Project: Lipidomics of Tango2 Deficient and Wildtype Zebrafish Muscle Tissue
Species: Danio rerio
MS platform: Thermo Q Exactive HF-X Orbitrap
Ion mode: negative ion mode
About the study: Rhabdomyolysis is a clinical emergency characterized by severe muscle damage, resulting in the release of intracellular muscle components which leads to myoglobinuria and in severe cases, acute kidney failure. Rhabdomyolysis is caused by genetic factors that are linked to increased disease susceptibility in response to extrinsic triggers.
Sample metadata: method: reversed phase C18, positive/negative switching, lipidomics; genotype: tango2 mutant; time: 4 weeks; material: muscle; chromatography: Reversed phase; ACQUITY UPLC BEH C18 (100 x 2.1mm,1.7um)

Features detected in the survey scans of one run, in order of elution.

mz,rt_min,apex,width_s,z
496.1777,3.08,1.0e6,19,-
381.2326,3.08,9.1e5,22,-
1075.0791,3.08,4.9e5,75,-
660.2180,3.08,4.3e5,15,-
441.2238,3.08,3.5e5,13,-
255.2335,3.10,4.6e6,31,-
457.2521,3.10,1.6e6,18,-
458.2584,3.10,9.4e5,15,-
855.0940,3.10,3.5e5,12,-
339.2912,3.12,1.7e6,20,-
557.3220,3.12,4.9e5,24,-
535.3057,3.12,4.8e5,19,-
411.3486,3.12,4.1e5,16,-
331.2648,3.12,3.1e5,9,-
437.3650,3.12,2.9e5,17,-
1061.6827,3.14,2.1e6,20,-
796.0857,3.14,4.8e5,81,-
616.3639,3.17,1.4e6,16,1
556.3427,3.17,8.6e5,17,1
256.2365,3.17,7.5e5,33,-
283.1106,3.17,6.4e5,11,-
489.2786,3.17,5.8e5,24,-
1052.6547,3.17,4.7e5,17,-
634.3357,3.17,4.7e5,17,-
451.0186,3.17,4.6e5,114,-
425.2587,3.19,6.8e5,17,-
1036.6705,3.19,5.3e5,28,-
397.3329,3.19,4.6e5,35,-
469.2850,3.19,4.2e5,23,-
911.1468,3.19,4.2e5,41,-
862.5239,3.19,3.7e5,11,-
435.2525,3.19,3.6e5,21,-
1062.6874,3.21,1.2e6,20,-
651.2504,3.21,3.3e5,11,-
620.3596,3.21,3.3e5,11,-
218.8875,3.23,1.5e6,9,-
1765.9614,3.23,3.3e5,7,-
823.0765,3.26,6.2e5,17,-
547.1978,3.26,5.7e5,16,-
861.6031,3.26,3.4e5,11,-
1583.0344,3.28,7.2e5,15,1
436.0274,3.28,4.5e5,47,-
1087.6964,3.30,1.7e6,17,1
464.3156,3.30,1.1e6,16,1
524.3372,3.30,6.3e5,16,-
301.6884,3.30,5.9e5,15,-
1609.0477,3.30,4.6e5,7,1
811.5357,3.30,4.6e5,9,-
440.9969,3.30,3.4e5,65,-
491.2410,3.30,3.4e5,13,-
375.1274,3.30,3.3e5,12,-
390.2689,3.30,3.1e5,9,-
1155.6865,3.30,3.1e5,11,-
618.3101,3.30,3.0e5,9,-
513.3109,3.30,2.7e5,11,-
637.3083,3.32,2.4e6,9,1
369.3019,3.32,1.2e6,16,1
544.3158,3.32,6.4e5,15,-
556.3190,3.32,6.1e5,28,-
507.2739,3.32,6.0e5,17,-
1094.7422,3.32,5.6e5,7,-
537.1679,3.32,4.9e5,16,-
1557.0174,3.32,4.0e5,17,-
341.0033,3.32,3.7e5,71,-
599.3116,3.32,3.1e5,5,-
275.2024,3.34,2.3e6,15,1
674.2705,3.34,1.5e6,19,1
437.2474,3.34,8.9e5,17,1
528.3108,3.34,8.4e5,11,-
821.0801,3.34,7.0e5,167,-
911.5033,3.34,6.4e5,11,-
481.2583,3.34,4.0e5,25,-
863.6286,3.34,3.9e5,16,-
434.0264,3.34,3.8e5,91,-
517.2395,3.34,3.5e5,11,-
598.3179,3.34,3.3e5,9,-
218.8879,3.37,1.5e6,16,-
447.2761,3.37,7.9e5,15,-
1035.6662,3.37,7.4e5,9,-
585.3063,3.37,5.1e5,15,-
579.1526,3.37,3.7e5,9,-
653.3041,3.37,3.5e5,17,-
546.1936,3.39,1.5e6,17,-
536.1648,3.39,1.3e6,20,-
351.2215,3.39,7.2e5,15,-
973.6324,3.39,6.8e5,16,1
501.1960,3.39,4.9e5,9,-
356.9978,3.39,3.5e5,8,-
680.0282,3.39,3.4e5,8,-
409.3328,3.41,7.4e5,20,-
538.1625,3.41,6.3e5,16,-
791.5178,3.41,5.3e5,12,-
608.3205,3.41,4.7e5,31,-
453.1066,3.43,1.2e6,13,-
651.2879,3.43,9.4e5,13,-
455.1037,3.43,8.5e5,12,-
530.1307,3.43,6.4e5,17,-
566.1073,3.43,5.5e5,12,-
405.0162,3.43,2.6e5,13,-
562.1128,3.45,1.7e6,12,1
321.2112,3.45,1.6e6,20,-
698.2894,3.45,1.4e6,20,1
532.3420,3.45,1.1e6,20,-
524.1402,3.45,4.3e5,19,-
862.5409,3.45,3.2e5,8,-
1308.5729,3.45,3.0e5,8,-
395.2478,3.48,4.2e5,17,-
424.2863,3.48,3.8e5,11,-
861.6276,3.48,3.4e5,19,-
323.0128,3.48,2.6e5,20,-
592.3638,3.50,1.7e6,20,1
863.5279,3.50,1.4e6,12,-
572.3857,3.50,8.3e5,17,-
512.3642,3.52,7.5e5,20,-
353.3065,3.52,5.2e5,29,-
481.0096,3.52,4.4e5,221,-
861.0559,3.52,3.6e5,12,-
491.0494,3.52,2.6e5,19,-
288.2933,3.54,2.1e6,24,-
1006.6885,3.54,1.1e6,9,1
813.0733,3.54,4.4e5,45,-
546.2836,3.54,4.1e5,19,-
980.6763,3.54,3.6e5,8,-
862.5829,3.57,9.2e5,12,-
522.2850,3.57,6.4e5,51,-
999.6487,3.57,5.4e5,15,-
307.2645,3.57,4.6e5,21,-
206.9727,3.57,3.4e5,28,-
533.3457,3.57,3.3e5,19,-
379.0912,3.57,2.6e5,9,-
610.2048,3.59,6.4e5,18,-
454.1159,3.59,6.1e5,12,-
512.1646,3.61,1.2e6,16,-
349.2755,3.61,1.0e6,16,-
522.1936,3.61,6.6e5,16,-
289.2963,3.61,4.3e5,27,-
493.2402,3.61,2.9e5,11,-
546.3215,3.63,3.8e6,18,1
634.3749,3.63,1.7e6,20,-
378.2691,3.63,7.0e5,16,-
500.1405,3.63,5.0e5,14,-
863.5924,3.63,4.5e5,19,-
514.1621,3.63,3.7e5,14,-
538.1128,3.66,2.4e6,11,1
429.1065,3.66,1.9e6,12,1
506.1293,3.66,7.3e5,12,-
542.1075,3.66,6.9e5,12,-
612.2018,3.66,4.5e5,14,-
367.0350,3.66,3.7e5,91,-
484.3327,3.68,1.7e6,16,-
553.3274,3.68,5.1e5,12,-
855.0940,3.68,4.2e5,96,-
574.3540,3.70,1.6e6,19,-
635.3785,3.70,5.8e5,20,-
383.3172,3.70,4.1e5,18,-
537.3538,3.70,3.9e5,12,-
834.5315,3.70,2.9e5,24,-
863.5251,3.72,1.4e6,11,-
207.1390,3.72,5.3e5,51,-
994.6879,3.72,4.0e5,8,-
401.1433,3.75,8.7e5,13,-
269.2489,3.75,7.2e5,37,-
851.1070,3.75,5.6e5,356,-
577.3765,3.75,4.9e5,18,-
763.4850,3.75,4.8e5,11,-
439.2743,3.75,3.1e5,18,-
987.6442,3.75,3.0e5,8,-
420.9907,3.75,3.0e5,41,-
524.0684,3.75,2.7e5,11,-
464.3155,3.77,7.7e5,18,-
472.0888,3.77,6.9e5,14,-
566.1259,3.77,5.8e5,13,-
522.0704,3.77,4.0e5,14,-
528.1520,3.80,1.9e6,17,-
466.0536,3.80,1.5e6,13,1
530.1489,3.80,1.0e6,15,1
564.1294,3.80,6.4e5,10,-
390.3020,3.80,5.2e5,15,-
474.0856,3.80,4.9e5,11,-
728.3104,3.80,4.0e5,10,-
437.1932,3.80,3.7e5,13,-
524.3370,3.82,4.8e5,14,-
427.0904,3.82,3.9e5,11,-
861.0568,3.82,3.8e5,11,-
492.1466,3.82,3.3e5,11,-
489.2786,3.84,8.0e5,17,1
490.1609,3.84,3.4e5,11,-
488.1861,3.84,2.8e5,29,-
405.1065,3.86,2.9e6,14,1
482.1298,3.86,1.1e6,14,-
488.1648,3.86,7.7e5,15,-
283.1108,3.86,7.3e5,11,-
518.1063,3.86,7.0e5,20,-
514.1125,3.89,2.0e6,17,1
498.1936,3.89,7.7e5,14,-
476.1402,3.89,5.7e5,17,-
441.2535,3.89,3.9e5,38,-
434.0264,3.89,3.6e5,28,-
301.6756,3.91,4.5e5,10,-
878.0807,3.91,3.3e5,57,-
403.0907,3.93,6.8e5,15,-
294.1828,3.93,4.3e5,18,-
413.1934,3.93,4.2e5,13,-
419.1079,3.93,4.0e5,11,-
339.2908,3.93,3.9e5,30,-
405.0896,3.93,3.6e5,15,-
466.3313,3.96,3.5e6,17,1
526.3529,3.96,1.9e6,17,1
325.1850,3.96,1.5e6,21,-
218.8842,3.96,1.2e6,46,-
680.3095,3.96,1.1e6,11,-
266.1519,3.96,9.5e5,17,-
278.2210,3.96,6.8e5,16,-
504.3108,3.96,5.6e5,27,-
846.0831,3.96,4.9e5,116,-
580.3635,3.96,4.8e5,25,-
467.3749,3.96,4.4e5,23,-
442.1168,3.96,3.7e5,25,-
310.1777,3.96,3.0e5,17,-
412.0127,3.96,2.8e5,11,-
377.1436,3.98,5.0e6,13,1
436.0641,3.98,8.1e5,15,-
421.1080,3.98,6.3e5,11,-
297.1532,3.98,4.1e5,15,-
267.1440,3.98,3.6e5,23,-
448.0887,4.01,1.8e6,13,1
423.1084,4.01,1.2e6,13,-
498.0713,4.01,1.0e6,11,-
390.2693,4.01,8.8e5,14,-
462.1408,4.01,7.9e5,11,1
420.1088,4.01,7.5e5,11,-
417.1095,4.01,6.6e5,13,-
700.3667,4.01,6.0e5,11,1
464.1519,4.01,5.8e5,14,-
365.2369,4.01,5.8e5,10,-
468.1462,4.01,5.6e5,14,-
422.1094,4.01,5.4e5,10,-
683.3084,4.01,5.1e5,13,-
425.1105,4.01,4.8e5,13,-
398.1142,4.01,4.0e5,13,-
458.1181,4.01,3.6e5,14,-
425.2585,4.01,3.5e5,44,-
387.1936,4.01,2.8e5,13,-
599.3221,4.03,4.5e6,16,1
277.2179,4.03,3.7e6,16,-
442.0536,4.03,3.7e6,14,1
293.1800,4.03,2.9e6,20,-
418.3005,4.03,1.2e6,8,-
337.2060,4.03,9.7e5,13,-
396.1173,4.03,9.5e5,14,-
397.2272,4.03,7.5e5,18,-
638.3664,4.03,6.6e5,13,1
500.0682,4.03,5.7e5,16,-
207.8368,4.03,4.5e5,28,-
440.1197,4.03,4.5e5,21,-
326.1881,4.03,3.7e5,42,-
439.3799,4.03,3.6e5,16,-
452.0988,4.03,3.3e5,7,-
235.9261,4.03,3.1e5,73,-
599.0504,4.03,3.1e5,41,-
762.6014,4.03,2.9e5,8,-
215.8686,4.03,2.6e5,14,-
492.3470,4.05,5.3e5,16,-
491.0493,4.05,3.7e5,11,-
205.8397,4.05,3.3e5,34,-
552.3684,4.05,2.8e5,13,-
528.1517,4.07,5.2e6,16,1
466.2950,4.07,3.3e6,26,1
564.1291,4.10,1.5e6,14,1
567.1290,4.10,4.0e5,14,-
538.1806,4.10,3.8e5,14,-
542.1255,4.12,5.0e5,14,-
520.3421,4.12,4.2e5,28,-
507.1514,4.12,4.0e5,9,-
796.0859,4.12,3.8e5,52,-
405.0160,4.12,3.7e5,73,-
361.0098,4.12,2.7e5,42,-
206.9726,4.15,2.8e5,21,-
462.3003,4.17,2.5e6,16,1
455.1225,4.17,1.1e6,17,-
920.5346,4.17,4.2e5,11,-
320.9968,4.17,2.9e5,6,-
457.1192,4.20,6.2e5,14,-
532.1466,4.20,5.9e5,13,-
568.1233,4.20,4.6e5,14,-
540.1287,4.20,4.0e5,16,-
548.2096,4.20,3.7e5,10,-
221.8887,4.20,3.6e5,30,-
766.5040,4.20,3.5e5,23,-
219.8917,4.20,3.3e5,34,-
223.8394,4.20,2.6e5,20,-
566.1256,4.22,1.4e6,14,-
466.1353,4.22,7.4e5,26,-
468.1318,4.22,3.8e5,30,-
546.3314,4.22,3.6e5,13,-
385.0096,4.22,3.0e5,20,-
504.1517,4.24,1.7e6,16,1
863.5508,4.24,1.1e6,17,-
438.2999,4.24,1.0e6,14,-
511.3059,4.24,4.8e5,20,-
508.1332,4.24,4.5e5,14,-
487.0836,4.24,3.6e5,10,-
431.1211,4.27,8.2e5,27,-
790.3715,4.27,5.7e5,10,-
463.2094,4.27,5.1e5,13,-
271.2282,4.27,4.9e5,14,-
379.2474,4.27,3.9e5,13,-
861.6231,4.27,3.6e5,23,-
1365.9816,4.27,3.5e5,17,-
515.1719,4.27,2.6e5,10,-
427.1591,4.29,1.9e6,14,1
512.1564,4.29,8.2e5,13,-
473.1249,4.29,5.5e5,13,-
1765.9562,4.29,3.3e5,24,-
297.2439,4.29,2.8e5,14,-
452.1097,4.29,2.8e5,10,-
381.0163,4.29,2.8e5,12,-
498.1045,4.32,2.4e6,13,1
780.3403,4.32,2.4e6,13,1
283.2438,4.32,1.8e6,13,1
486.0803,4.32,1.7e6,13,-
548.0873,4.32,1.1e6,13,1
453.1067,4.32,8.5e5,14,-
518.1620,4.32,8.3e5,11,-
800.3995,4.32,7.3e5,11,-
455.1046,4.32,6.1e5,17,-
623.4193,4.32,5.7e5,11,-
437.3646,4.32,5.5e5,32,-
746.6167,4.32,5.4e5,31,-
514.1512,4.32,5.0e5,6,-
471.1245,4.32,4.5e5,9,-
446.1326,4.32,4.5e5,10,-
457.1915,4.32,4.4e5,13,-
505.1143,4.32,4.2e5,13,-
395.2213,4.32,3.5e5,10,-
381.3385,4.34,1.6e6,20,-
864.5439,4.34,5.3e5,35,-
464.3154,4.34,4.0e5,10,-
501.0161,4.34,3.9e5,128,-
470.1254,4.34,3.4e5,11,-
661.4845,4.34,3.2e5,9,-
612.0409,4.34,3.2e5,8,-
223.0283,4.34,3.0e5,51,-
861.0555,4.36,3.8e5,24,-
531.3006,4.36,3.4e5,11,-
492.3113,4.36,3.4e5,27,-
218.8820,4.39,6.4e5,13,-
540.3684,4.39,4.7e5,22,-
862.6321,4.41,9.9e5,8,-
385.0101,4.41,3.3e5,6,-
493.3581,4.43,5.2e5,7,-
390.0410,4.43,3.7e5,7,-
223.8395,4.43,3.3e5,13,-
421.3692,4.43,2.6e5,9,-
880.1464,4.46,6.4e5,16,-
301.6744,4.46,4.8e5,31,-
382.3414,4.48,8.4e5,11,-
480.3471,4.48,8.4e5,25,1
765.5010,4.50,5.3e5,13,-
534.1619,4.53,3.9e5,10,-
418.0538,4.53,3.9e5,13,-
450.3001,4.55,2.4e6,28,1
524.0867,4.55,4.3e5,10,-
862.5358,4.55,4.2e5,17,-
911.1467,4.55,3.2e5,21,-
476.1011,4.57,4.1e5,8,-
206.9727,4.57,3.9e5,19,-
420.9909,4.57,3.1e5,22,-
471.0251,4.57,3.0e5,24,-
429.1064,4.60,3.4e5,21,-
468.0692,4.62,1.9e6,12,1
414.0601,4.62,1.6e6,12,1
530.1674,4.62,1.3e6,14,1
353.1428,4.62,6.3e5,14,-
464.1645,4.62,6.1e5,14,-
403.1589,4.62,5.3e5,15,-
462.0800,4.62,4.1e5,12,-
439.2090,4.62,2.9e5,10,-
566.1442,4.64,4.0e5,10,-
568.1414,4.64,3.7e5,11,-
459.1342,4.64,3.7e5,15,-
309.2802,4.64,3.3e5,28,-
1765.9588,4.64,2.7e5,14,-
492.1097,4.67,2.4e6,27,1
490.1125,4.67,2.1e6,26,-
457.1361,4.67,1.7e6,16,-
862.6093,4.67,1.5e6,15,1
474.1043,4.67,9.7e5,14,-
489.2675,4.67,4.0e5,11,-
452.3155,4.67,3.0e5,8,-
533.2573,4.69,1.3e6,15,1
411.3488,4.69,1.0e6,14,-
452.1402,4.69,4.7e5,14,-
218.8850,4.71,1.4e6,19,-
862.5195,4.71,3.4e5,12,-
456.1326,4.73,5.1e6,16,-
1314.8807,4.73,2.2e6,11,1
859.5052,4.73,1.1e6,12,1
458.1295,4.73,9.1e5,14,-
451.3801,4.73,8.0e5,14,-
